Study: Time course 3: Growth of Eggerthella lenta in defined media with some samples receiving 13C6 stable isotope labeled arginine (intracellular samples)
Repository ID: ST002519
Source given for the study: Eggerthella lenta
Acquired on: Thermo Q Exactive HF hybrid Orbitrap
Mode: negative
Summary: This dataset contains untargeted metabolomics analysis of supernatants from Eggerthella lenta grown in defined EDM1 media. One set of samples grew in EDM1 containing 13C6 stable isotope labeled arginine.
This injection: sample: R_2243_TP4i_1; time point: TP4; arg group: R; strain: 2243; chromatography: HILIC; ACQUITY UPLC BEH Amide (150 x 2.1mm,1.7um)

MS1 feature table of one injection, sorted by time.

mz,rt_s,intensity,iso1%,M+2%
185.8959,287,1.4e4,-,-
336.8590,288,1.3e5,13,-
357.0555,288,9.3e4,12,-
90.9882,288,5.4e4,-,-
281.0360,288,2.7e4,-,-
342.9871,288,2.6e4,-,-
101.9519,288,1.8e4,-,-
190.9180,288,1.7e4,-,-
352.8531,288,1.5e4,-,-
328.0790,288,1.3e4,-,-
68.9958,289,1.9e5,-,-
189.9317,289,1.7e5,-,-
145.9418,289,1.1e5,-,-
103.9202,289,4.1e4,-,-
180.9191,289,3.5e4,-,-
482.7900,289,2.2e4,-,-
91.0003,289,2.1e4,-,-
370.8395,289,1.5e4,-,-
110.0248,289,1.2e4,-,-
165.0750,289,1.2e4,-,-
130.0510,290,1.1e5,-,-
91.0201,290,5.5e4,-,-
113.0083,290,2.6e4,-,-
115.0401,290,2.5e4,-,-
148.9428,290,1.5e4,-,-
403.8318,290,2.6e4,-,-
312.0953,291,5.6e4,-,-
329.0854,291,1.7e4,-,-
212.0159,291,1.7e4,-,-
214.9346,291,1.5e4,-,-
285.1263,292,1.4e4,-,-
275.9061,293,4.8e4,-,-
223.9121,293,1.9e4,-,-
214.8923,293,1.5e4,-,-
355.8499,293,1.5e4,-,-
307.8562,294,4.4e4,-,-
353.8490,294,3.5e4,-,-
87.9254,294,2.3e4,-,-
385.8452,294,1.7e4,-,-
146.9416,295,1.7e4,-,-
191.9796,296,1.6e4,-,-
102.0197,298,9.7e4,-,-
268.1404,298,4.6e4,-,-
190.9386,298,1.6e4,-,-
357.8266,299,1.4e4,-,-
146.9717,299,2.2e4,-,-
145.0255,299,2.2e4,-,-
189.9043,299,1.6e4,-,-
90.9872,300,4.1e4,-,-
190.9745,300,2.1e4,-,-
190.8784,300,2.0e4,-,-
140.9861,302,5.4e4,-,-
162.0231,302,2.3e4,-,-
111.0200,302,1.4e5,-,-
118.0510,302,1.2e5,-,-
155.8971,302,2.6e4,-,-
229.8743,302,2.4e4,-,-
146.9061,302,2.2e4,-,-
187.8139,303,2.9e4,-,-
212.0189,303,2.3e4,-,-
334.8638,303,1.9e4,-,-
189.8107,303,1.8e4,-,-
146.9690,303,1.6e4,-,-
324.8465,303,1.6e4,-,-
176.9493,304,1.9e4,-,-
146.9328,304,1.4e4,-,-
100.9045,304,1.3e4,-,-
187.9063,305,2.8e4,-,-
282.9144,305,2.3e4,-,-
255.8956,305,1.8e4,-,-
75.0088,305,6.0e4,-,-
183.9106,305,1.6e4,-,-
248.9339,306,2.7e4,-,-
214.9402,306,2.2e4,-,-
187.8710,306,1.6e4,-,-
194.1034,307,7.2e4,-,-
388.8419,307,2.8e4,-,-
214.9365,307,2.7e4,-,-
212.1299,307,2.2e4,-,-
125.8991,308,1.4e4,-,-
236.1141,308,5.8e4,-,-
297.8274,308,1.6e4,-,-
233.1044,308,1.3e4,-,-
140.9861,309,6.0e4,-,-
275.8799,309,2.7e4,-,-
87.0088,310,6.2e4,-,-
124.9840,310,4.5e4,-,-
123.9020,310,3.8e4,-,-
187.8155,310,3.2e4,-,-
136.9098,311,7.5e4,-,-
187.8510,311,1.8e4,-,-
189.0882,311,1.4e4,-,-
206.9219,311,1.8e4,-,-
146.9723,312,2.2e4,-,-
118.0510,313,1.2e5,-,-
199.8869,313,9.4e4,-,-
153.9000,313,7.9e4,-,-
124.9840,313,5.2e4,-,-
326.8302,313,3.1e4,-,-
212.0198,313,2.3e4,-,-
187.8534,313,1.9e4,-,-
242.1764,313,1.2e4,-,-
189.8104,314,1.8e4,-,-
146.9688,314,1.8e4,-,-
404.8467,314,1.4e4,-,-
91.0065,314,3.8e4,-,-
146.9328,315,1.8e4,-,-
173.1045,315,1.6e4,-,-
91.0302,315,1.2e4,-,-
140.9861,316,6.1e4,-,-
134.0473,317,7.3e4,-,-
90.9869,317,3.8e4,-,-
212.0156,317,1.4e4,-,-
130.0510,317,1.5e5,-,-
111.0200,317,1.4e5,-,-
91.0199,317,5.8e4,-,-
124.9840,317,5.8e4,-,-
187.9096,317,3.0e4,-,-
113.0079,317,2.5e4,-,-
335.8623,317,2.5e4,-,-
212.1324,317,2.2e4,-,-
378.8105,317,2.1e4,-,-
161.0456,317,2.1e4,-,-
274.1122,317,1.8e4,-,-
343.8204,317,1.4e4,-,-
100.9051,317,1.3e4,-,-
118.0510,318,1.4e5,-,-
141.0306,318,3.1e4,-,-
179.9028,318,1.4e4,-,-
140.9861,320,4.8e4,-,-
187.9060,320,2.1e4,-,-
484.7907,320,1.3e4,-,-
170.9969,320,2.8e4,-,-
146.9071,320,1.8e4,-,-
214.9385,320,1.6e4,-,-
195.8946,321,1.9e4,-,-
212.1289,321,1.8e4,-,-
190.9747,321,1.4e4,-,-
162.9400,321,1.3e4,-,-
100.9050,322,1.4e4,-,-
140.9861,324,5.8e4,-,-
189.9041,324,1.4e4,-,-
130.0510,325,1.5e5,-,-
124.9840,325,9.3e4,-,-
212.0192,325,2.3e4,-,-
871.5880,325,2.3e4,-,-
145.0255,325,1.8e4,-,-
146.9687,325,1.7e4,-,-
193.0700,325,1.7e4,-,-
146.9414,325,1.4e4,-,-
271.9215,325,1.3e4,-,-
100.9045,325,1.2e4,-,-
98.0248,326,8.6e4,-,-
261.8926,326,1.9e4,-,-
364.8727,326,1.6e4,-,-
112.0517,326,1.2e4,-,-
116.9286,326,1.8e5,-,-
203.1038,327,3.1e4,-,-
233.1548,328,1.6e4,-,-
146.9073,328,1.3e4,-,-
91.0190,329,5.0e4,-,-
124.9840,330,8.7e4,-,-
486.7668,330,2.3e4,-,-
226.0909,331,2.2e4,-,-
248.0802,331,1.4e4,-,-
236.9009,332,1.7e4,-,-
309.1016,332,3.8e4,-,-
91.0005,332,1.9e4,-,-
242.0156,332,1.7e4,-,-
189.8541,332,1.5e4,-,-
189.8121,332,1.4e4,-,-
187.8155,335,2.7e4,-,-
146.9712,336,1.8e4,-,-
291.9586,336,1.5e4,-,-
113.0080,338,2.1e4,-,-
124.9840,339,1.4e5,-,-
386.8416,339,1.1e5,-,-
140.9861,339,6.1e4,-,-
146.0281,339,5.1e4,-,-
90.9872,339,5.0e4,-,-
148.0438,339,3.3e4,-,-
185.9495,339,1.8e4,-,-
143.0543,339,1.3e4,-,-
130.0510,339,1.3e5,-,-
118.0510,339,1.3e5,-,-
175.9813,339,6.4e4,-,-
84.0092,339,4.7e4,-,-
91.0004,339,2.3e4,-,-
384.8463,339,1.9e4,-,-
190.8820,339,1.9e4,-,-
212.0634,339,1.5e4,-,-
178.0510,339,1.5e4,-,-
128.0094,339,1.3e4,-,-
116.9958,339,1.3e4,-,-
112.9642,341,2.2e4,-,-
100.9049,342,1.3e4,-,-
279.0546,342,1.9e5,12,5
105.9895,342,1.6e5,-,-
124.9840,342,1.4e5,-,-
189.8090,342,1.8e4,-,-
